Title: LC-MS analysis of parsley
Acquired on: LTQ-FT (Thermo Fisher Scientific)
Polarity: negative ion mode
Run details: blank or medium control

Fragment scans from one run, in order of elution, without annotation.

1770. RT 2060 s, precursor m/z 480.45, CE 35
265.01,31  318.85,63  321.89,34  418.31,38  433.93,86  435.90,46  461.99,100  463.02,45  465.04,60  470.98,60  471.89,26

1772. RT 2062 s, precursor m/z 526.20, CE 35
309.77,43  409.96,56  446.26,24  464.28,15  480.08,20  480.85,62  481.88,11  484.85,39  498.74,24  502.91,16  507.91,100  509.84,19  517.52,90  524.50,20

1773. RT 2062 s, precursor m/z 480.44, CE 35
169.11,26  297.33,36  298.29,18  361.82,23  383.89,13  395.69,30  418.74,10  424.90,33  435.64,66  449.70,55  461.99,100  463.04,12  471.97,11  472.91,58  478.82,37  480.60,59

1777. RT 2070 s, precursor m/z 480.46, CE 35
276.14,37  344.24,74  348.71,34  392.85,30  393.96,34  399.59,22  406.81,61  411.74,59  421.42,74  429.07,37  434.32,61  436.11,64  446.89,29  453.04,37  462.12,98  463.03,100  470.71,64

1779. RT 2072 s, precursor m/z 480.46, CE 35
332.40,22  395.83,8  411.92,19  434.18,13  435.16,17  435.91,86  437.21,26  444.61,10  461.76,100  464.07,14  471.03,46

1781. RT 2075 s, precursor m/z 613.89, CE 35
479.23,22  508.28,47  545.64,11  567.89,68  581.13,39  582.90,100  595.03,18  596.01,34  596.68,69  604.72,65

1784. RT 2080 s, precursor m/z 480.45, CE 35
330.09,12  333.88,12  383.29,12  384.97,44  411.77,27  414.12,13  416.97,24  420.17,16  433.64,13  435.49,16  443.82,23  447.83,47  461.81,100  480.32,23

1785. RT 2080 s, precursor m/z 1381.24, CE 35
1362.88,100

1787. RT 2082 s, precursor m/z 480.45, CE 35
294.81,43  310.06,58  363.36,43  391.76,40  433.93,52  434.94,88  436.01,47  436.99,26  444.32,56  461.75,50  462.86,100  470.76,24  471.47,47  477.62,60

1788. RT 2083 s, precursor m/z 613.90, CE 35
507.50,42  567.89,53  596.29,100

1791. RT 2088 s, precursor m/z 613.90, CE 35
397.97,100  515.43,42  567.80,57  577.73,36  586.74,36  595.64,20  598.00,44  598.87,62  599.94,17

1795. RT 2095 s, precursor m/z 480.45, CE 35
179.09,20  195.81,19  225.09,51  311.16,12  344.00,22  373.70,66  389.73,10  390.86,15  395.13,14  433.90,100  434.92,37  436.07,35  449.15,23  461.65,24  463.39,20  465.57,14  480.09,10

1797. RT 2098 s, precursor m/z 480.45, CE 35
317.36,10  381.19,36  413.18,9  419.03,15  433.99,43  434.97,57  435.83,19  447.54,18  457.30,18  461.78,100  462.74,13  471.29,5

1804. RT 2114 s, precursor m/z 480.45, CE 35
355.32,22  370.93,29  395.89,10  406.93,21  433.63,29  434.42,32  435.07,35  435.72,13  437.04,10  445.16,16  462.00,100  462.71,46  476.50,8  480.70,21

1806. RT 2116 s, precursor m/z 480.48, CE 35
169.04,10  180.89,27  376.89,24  382.15,19  390.46,17  395.52,9  404.86,8  408.88,14  412.89,25  417.32,12  434.08,43  442.32,17  444.02,12  448.56,20  449.39,77  457.53,24  461.29,44  462.23,100  463.04,13  471.63,36  480.65,26

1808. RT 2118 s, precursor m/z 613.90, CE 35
291.27,22  379.16,14  524.52,30  525.70,22  545.80,23  555.19,32  567.48,31  568.94,42  584.43,27  591.30,31  595.88,37  604.80,100

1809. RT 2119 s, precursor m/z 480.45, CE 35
281.33,18  333.29,19  390.84,9  392.28,6  433.77,100  434.95,96  436.13,22  462.18,17  473.31,62

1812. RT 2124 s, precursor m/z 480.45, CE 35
276.99,78  357.24,37  395.97,76  406.96,25  413.04,42  419.89,25  422.08,34  433.88,94  435.05,25  436.10,27  436.83,41  461.16,30  461.88,25  464.71,17  469.43,49  471.06,100

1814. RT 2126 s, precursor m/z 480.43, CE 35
347.21,12  363.94,11  375.12,18  389.64,26  395.95,25  405.80,66  411.11,41  432.56,72  433.84,75  435.10,15  435.91,69  442.22,15  451.88,21  456.91,72  461.83,100  463.09,18  470.85,71  472.00,64

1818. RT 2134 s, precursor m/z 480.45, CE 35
193.05,5  309.03,15  314.12,17  345.34,12  396.85,10  412.00,6  433.84,15  434.55,22  436.36,77  437.24,35  443.09,15  449.26,45  457.47,13  461.97,100  462.69,26  471.45,28

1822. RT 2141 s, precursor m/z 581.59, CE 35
331.19,28  497.02,9  520.96,29  534.81,12  535.93,30  563.71,100

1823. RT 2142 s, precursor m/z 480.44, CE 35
313.09,82  328.02,35  330.81,73  380.02,24  389.97,21  392.12,22  417.10,100  420.46,22  431.04,13  434.87,78  436.37,36  443.99,32  461.82,95  470.65,15

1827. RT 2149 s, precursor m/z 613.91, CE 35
518.50,28  524.02,27  552.22,25  560.75,100  567.30,16  567.92,19  588.39,28  595.49,73

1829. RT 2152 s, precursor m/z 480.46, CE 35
230.97,22  291.07,19  303.97,23  352.46,12  375.90,24  383.92,26  392.87,30  405.67,23  419.29,32  434.06,14  435.09,100  440.56,12  461.70,12  462.96,45  465.11,18  471.34,58

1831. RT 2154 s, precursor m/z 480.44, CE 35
248.14,35  255.12,11  256.26,48  338.00,17  388.08,33  433.81,38  435.06,21  436.15,100  439.06,48  440.76,35  452.54,57  461.09,49  462.24,39  463.00,68  464.98,33

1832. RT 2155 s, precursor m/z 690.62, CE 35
600.88,19  621.64,45  629.05,15  644.25,40  656.60,25  659.65,22  663.83,19  672.60,100

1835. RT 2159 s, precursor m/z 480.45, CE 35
204.19,14  260.25,10  369.18,10  406.92,13  409.44,13  417.11,9  432.89,12  433.93,73  436.20,17  437.14,26  441.93,17  444.10,16  450.08,14  458.03,100  461.77,42  462.76,36

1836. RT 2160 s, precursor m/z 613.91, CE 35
392.01,34  432.96,22  511.97,12  523.76,25  567.99,100  569.53,13  570.45,15  585.70,89  594.15,21  594.82,24  596.41,35  605.57,99

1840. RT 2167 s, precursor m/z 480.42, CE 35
236.09,31  281.15,31  297.07,48  378.90,28  390.00,55  406.08,86  412.11,41  413.10,61  415.86,46  424.44,24  431.77,38  434.64,100  435.63,58  439.38,41  453.16,26  462.35,89

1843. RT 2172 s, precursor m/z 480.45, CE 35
290.29,34  317.19,26  344.85,24  355.93,57  371.77,97  383.18,19  395.62,29  412.04,87  413.56,24  416.24,22  421.18,28  431.56,22  434.14,43  435.03,60  435.90,49  437.08,38  441.96,65  443.92,12  447.97,27  454.55,24  456.75,51  461.76,100  462.39,29  463.02,98  464.68,61  471.01,60

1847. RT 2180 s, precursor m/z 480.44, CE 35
284.92,23  391.13,7  395.42,36  415.74,20  433.82,43  435.65,36  436.84,8  444.10,10  458.92,13  461.76,100  462.99,45  468.57,14  470.83,28  471.89,13

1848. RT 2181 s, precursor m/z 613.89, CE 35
274.23,40  507.99,15  556.95,31  568.04,58  570.40,12  581.91,54  591.14,53  591.86,16  593.76,23  595.89,76  599.72,60  608.37,18  613.86,100

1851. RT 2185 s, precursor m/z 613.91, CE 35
457.35,35  465.34,29  485.57,14  524.82,23  539.68,23  565.29,34  567.87,100  569.61,46  570.56,17  590.23,82  595.77,20  613.68,34

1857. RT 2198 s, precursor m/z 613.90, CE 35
431.59,23  457.74,17  460.00,16  523.64,90  553.46,24  556.95,30  567.96,54  570.31,23  595.31,100  613.88,29

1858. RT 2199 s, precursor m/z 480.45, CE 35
172.78,19  324.86,6  352.02,26  357.86,6  384.11,8  391.73,6  405.31,13  406.12,9  419.23,9  423.07,22  428.23,11  433.89,100  434.60,5  450.32,6  453.29,13  457.91,10  461.95,71  462.94,25  470.93,55

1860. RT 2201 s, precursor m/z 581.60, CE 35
359.32,91  467.54,41  490.16,59  491.85,25  493.87,46  513.06,47  535.10,29  536.08,100  536.96,56  549.32,39  551.39,42  562.84,62  563.59,21  574.63,85

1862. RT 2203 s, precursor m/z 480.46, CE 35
304.32,32  363.62,15  385.31,22  392.97,45  406.70,100  412.74,43  427.04,34  434.08,19  435.34,44  436.37,57  451.74,36  457.60,11  462.09,23

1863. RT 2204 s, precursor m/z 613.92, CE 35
423.06,100  473.59,59  505.67,69  509.43,41  545.68,97  550.60,42  561.57,80  567.48,65  569.48,23  577.53,44  581.18,89  581.82,43  583.49,42  585.52,58  594.93,50  595.98,33  597.90,64

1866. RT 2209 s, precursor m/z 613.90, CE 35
418.74,17  500.33,17  525.57,10  551.96,18  567.63,100  574.23,36  581.56,34  583.22,11  586.21,63  592.63,30  595.58,40  596.27,20  604.15,13

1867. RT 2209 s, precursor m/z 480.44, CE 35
189.19,9  275.94,9  334.04,27  344.18,16  390.81,21  399.12,10  423.08,50  426.89,36  433.94,100  436.46,45  437.10,20  439.30,8  442.28,11  461.68,38  469.66,16  470.29,27

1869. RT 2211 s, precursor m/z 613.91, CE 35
417.72,22  545.67,37  551.03,26  567.78,52  569.21,72  577.35,43  590.26,14  592.54,56  595.75,100

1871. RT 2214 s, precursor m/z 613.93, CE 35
511.86,33  517.91,18  524.41,22  549.71,32  567.73,98  568.41,44  569.95,86  577.06,76  580.46,24  582.19,100  591.47,85  596.25,28  604.97,34

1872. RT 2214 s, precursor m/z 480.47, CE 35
361.35,9  370.10,17  384.10,12  385.16,11  392.03,17  394.63,18  405.17,52  417.42,35  418.92,42  423.12,11  434.56,69  444.08,19  456.93,29  457.88,79  462.02,100  462.70,88  480.10,58

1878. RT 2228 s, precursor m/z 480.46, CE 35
257.84,22  270.96,17  308.04,29  355.15,16  357.21,39  378.52,20  380.17,11  381.02,16  391.75,20  396.18,63  408.18,46  427.10,14  434.01,100  435.98,63  445.20,35  461.12,12  462.66,72

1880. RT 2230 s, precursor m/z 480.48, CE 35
334.06,20  351.09,39  381.31,14  383.02,19  384.86,13  390.93,23  405.10,36  412.85,12  420.16,11  433.89,10  436.31,8  437.19,41  438.91,31  459.40,8  460.28,22  462.22,32  463.05,79  465.28,67  471.78,100  480.28,12

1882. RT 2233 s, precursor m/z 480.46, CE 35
223.96,39  246.06,11  307.09,14  320.82,12  331.16,30  382.13,7  393.06,37  396.37,26  412.12,40  416.38,17  421.00,22  434.04,18  435.39,34  437.00,23  442.11,34  457.35,58  462.38,100  471.77,15

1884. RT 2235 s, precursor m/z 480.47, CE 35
174.98,31  202.86,13  311.23,15  330.95,24  345.29,10  376.01,32  420.06,33  434.09,100  435.63,41  444.09,18  449.74,27  458.41,34  461.65,37  471.88,69

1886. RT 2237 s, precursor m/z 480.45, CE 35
191.10,22  274.09,7  281.20,7  391.36,8  405.62,12  418.80,10  421.59,15  433.90,26  434.95,24  435.82,10  437.21,46  439.50,6  444.21,8  448.04,11  452.67,16  456.82,100  459.87,16  461.87,38  462.81,6  471.01,26  471.77,29

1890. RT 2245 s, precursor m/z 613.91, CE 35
353.24,14  513.75,39  542.73,23  545.92,82  569.46,18  570.79,11  579.63,15  581.47,16  595.65,17  604.78,100  605.81,46

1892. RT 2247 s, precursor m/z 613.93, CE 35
222.41,19  523.98,10  540.33,27  541.58,34  545.78,9  548.35,12  549.87,17  551.80,21  567.51,51  596.01,15  598.75,17  604.73,100  614.30,24

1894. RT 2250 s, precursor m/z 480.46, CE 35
257.21,27  281.08,37  308.81,51  359.89,31  385.49,84  390.56,56  391.97,32  399.37,20  405.69,56  409.42,68  412.99,64  422.45,45  433.92,66  434.85,99  437.05,70  443.68,29  447.12,22  448.91,38  456.85,90  457.52,99  461.98,61  462.82,100  471.43,35
